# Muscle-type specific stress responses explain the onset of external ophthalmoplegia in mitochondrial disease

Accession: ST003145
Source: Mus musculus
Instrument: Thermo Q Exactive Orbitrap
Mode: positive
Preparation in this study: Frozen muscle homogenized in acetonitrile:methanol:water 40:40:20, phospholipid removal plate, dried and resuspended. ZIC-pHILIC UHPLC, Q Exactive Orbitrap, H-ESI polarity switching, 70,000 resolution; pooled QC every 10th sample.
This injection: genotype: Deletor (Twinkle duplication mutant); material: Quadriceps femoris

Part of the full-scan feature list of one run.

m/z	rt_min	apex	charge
82.053	0.08	1.6e6	-
167.154	0.08	9.2e5	1
83.059	0.22	1.3e5	-
81.045	0.24	6.8e5	-
81.045	0.30	6.5e5	-
81.045	0.40	8.3e5	-
61.040	0.40	7.2e5	-
114.066	0.52	1.7e6	-
114.066	0.58	1.7e6	-
128.949	0.58	5.0e5	-
210.197	0.68	1.9e5	-
61.040	0.72	7.4e5	-
59.061	0.72	6.7e5	-
82.053	0.74	1.9e6	-
114.066	0.74	1.7e6	-
100.076	0.74	6.7e5	-
56.050	0.78	2.3e5	-
61.040	0.80	7.6e5	-
128.948	0.83	4.0e5	-
82.053	0.93	1.7e6	-
81.045	0.93	6.2e5	-
61.040	0.97	7.4e5	-
128.959	0.99	3.5e5	-
327.008	0.99	1.4e5	-
261.121	1.01	1.8e5	-
213.099	1.03	3.0e5	-
198.185	1.03	1.9e5	-
239.139	1.05	1.1e6	-
222.113	1.05	3.6e5	-
215.126	1.05	3.3e5	-
193.134	1.05	1.5e5	-
168.954	1.05	1.4e5	-
128.914	1.05	1.4e5	-
167.107	1.05	1.3e5	-
183.102	1.05	1.2e5	-
82.053	1.11	2.2e6	-
81.045	1.11	8.3e5	-
60.045	1.11	3.0e5	-
61.040	1.13	8.6e5	-
59.061	1.13	7.3e5	-
104.071	1.15	8.7e5	-
56.013	1.19	1.3e5	-
104.107	1.21	1.2e5	-
82.053	1.23	2.4e6	-
114.066	1.23	2.1e6	-
104.071	1.23	9.8e5	-
81.045	1.23	8.9e5	-
100.076	1.23	8.5e5	-
102.091	1.23	2.0e5	-
144.982	1.23	1.8e5	-
61.040	1.25	8.9e5	-
331.209	1.27	2.6e5	-
209.973	1.27	1.3e5	-
128.949	1.31	5.0e5	-
128.959	1.33	4.7e5	-
128.993	1.33	1.5e5	-
74.071	1.35	2.5e5	-
114.066	1.37	1.8e6	-
61.040	1.37	8.6e5	-
508.847	1.37	1.6e5	-
276.915	1.43	1.6e5	-
62.980	1.45	1.4e5	-
132.077	1.47	2.2e5	-
318.900	1.52	2.8e6	1
380.901	1.52	1.4e6	-
694.848	1.52	1.4e5	-
252.928	1.54	2.0e6	1
208.939	1.54	7.6e5	-
224.128	1.54	7.0e5	1
128.950	1.54	5.9e5	-
212.033	1.54	1.5e5	-
240.142	1.54	1.5e5	-
128.992	1.54	1.4e5	-
526.884	1.56	7.3e5	-
486.865	1.56	5.6e5	-
358.893	1.56	4.0e5	-
402.883	1.58	1.3e6	-
380.875	1.58	1.0e6	-
100.076	1.58	7.2e5	-
424.864	1.58	4.9e5	-
446.846	1.58	3.8e5	1
610.866	1.58	2.5e5	-
464.883	1.60	7.7e5	-
548.866	1.60	4.8e5	-
442.901	1.60	2.7e5	-
570.848	1.60	2.0e5	-
632.848	1.62	2.3e5	-
128.959	1.64	4.5e5	-
716.830	1.64	1.4e5	-
168.954	1.66	1.3e5	-
540.427	1.72	1.6e6	1
568.458	1.72	6.9e5	1
391.495	1.72	3.4e5	-
412.306	1.72	3.2e5	2
323.528	1.72	2.5e5	-
190.954	1.72	1.3e5	-
292.192	1.74	7.2e5	2
290.189	1.74	6.2e5	3
290.792	1.74	4.1e5	-
350.207	1.74	4.1e5	2
294.861	1.76	1.6e6	3
363.238	1.76	1.6e6	-
362.987	1.76	1.5e6	2
334.730	1.76	1.1e6	-
263.685	1.76	9.8e5	-
654.332	1.76	9.0e5	1
292.443	1.76	6.7e5	-
666.369	1.76	6.3e5	1
290.591	1.76	6.3e5	-
434.781	1.76	6.0e5	2
433.782	1.76	5.9e5	-
347.227	1.76	5.7e5	-
347.428	1.76	4.4e5	-
324.421	1.76	4.3e5	-
391.745	1.76	4.0e5	-
427.265	1.76	3.5e5	3
267.785	1.76	3.4e5	-
324.621	1.76	3.3e5	-
267.986	1.76	3.2e5	-
128.960	1.76	2.7e5	-
347.628	1.76	2.5e5	-
290.992	1.76	2.4e5	-
425.775	1.76	2.2e5	-
708.512	1.76	2.1e5	-
742.500	1.76	1.8e5	1
426.322	1.76	1.8e5	-
320.952	1.76	1.6e5	-
202.108	1.76	1.5e5	-
384.583	1.76	1.4e5	-
334.479	1.78	1.6e6	2
389.254	1.78	1.5e6	3
357.215	1.78	1.0e6	2
363.739	1.78	2.6e5	-
372.220	1.78	1.8e5	-
355.321	1.78	1.6e5	-
638.337	1.80	2.5e6	1
536.166	1.80	2.2e6	1
441.788	1.80	1.0e6	2
680.480	1.80	9.9e5	1
801.553	1.80	8.9e5	1
383.400	1.80	8.7e5	1
719.425	1.80	7.1e5	1
434.033	1.80	6.9e5	-
621.311	1.80	4.3e5	-
643.289	1.80	4.3e5	1
362.298	1.80	4.2e5	-
468.442	1.80	3.6e5	-
663.454	1.80	3.2e5	1
404.283	1.80	2.7e5	-
332.872	1.80	2.1e5	-
417.159	1.80	1.5e5	-
426.265	1.80	1.3e5	-
344.316	1.82	1.3e6	1
439.246	1.82	1.2e6	-
483.647	1.82	7.8e5	3
445.637	1.82	6.9e5	3
440.410	1.82	6.6e5	-
489.227	1.82	6.4e5	1
526.362	1.82	5.1e5	-
391.284	1.82	3.4e5	-
462.322	1.82	3.4e5	1
405.775	1.82	2.3e5	-
320.701	1.82	2.3e5	-
371.316	1.82	2.2e5	-
534.286	1.82	2.1e5	-
419.315	1.82	1.8e5	-
498.804	1.82	1.4e5	-
462.147	1.82	1.3e5	-
502.317	1.84	7.6e5	1
583.378	1.84	2.8e5	2
265.253	1.84	1.4e5	-
393.298	1.84	1.4e5	-
374.290	1.84	1.3e5	-
435.294	1.86	4.7e5	-
405.525	1.86	3.5e5	-
341.305	1.86	3.5e5	-
600.394	1.86	2.9e5	-
343.199	1.86	2.8e5	-
363.251	1.86	2.5e5	-
511.188	1.86	2.4e5	-
391.317	1.86	2.3e5	-
355.369	1.88	2.4e6	-
351.578	1.88	2.1e6	-
343.222	1.88	2.0e6	1
360.324	1.88	1.9e6	1
506.254	1.88	1.2e6	1
253.253	1.88	1.2e6	-
250.191	1.88	1.1e6	-
263.935	1.88	8.5e5	-
279.194	1.88	8.1e5	-
327.290	1.88	8.1e5	1
351.912	1.88	6.3e5	3
405.274	1.88	5.9e5	-
399.251	1.88	5.1e5	-
336.568	1.88	4.3e5	-
354.337	1.88	4.2e5	-
407.176	1.88	3.9e5	-
526.863	1.88	3.8e5	-
444.332	1.88	3.6e5	-
349.271	1.88	3.6e5	-
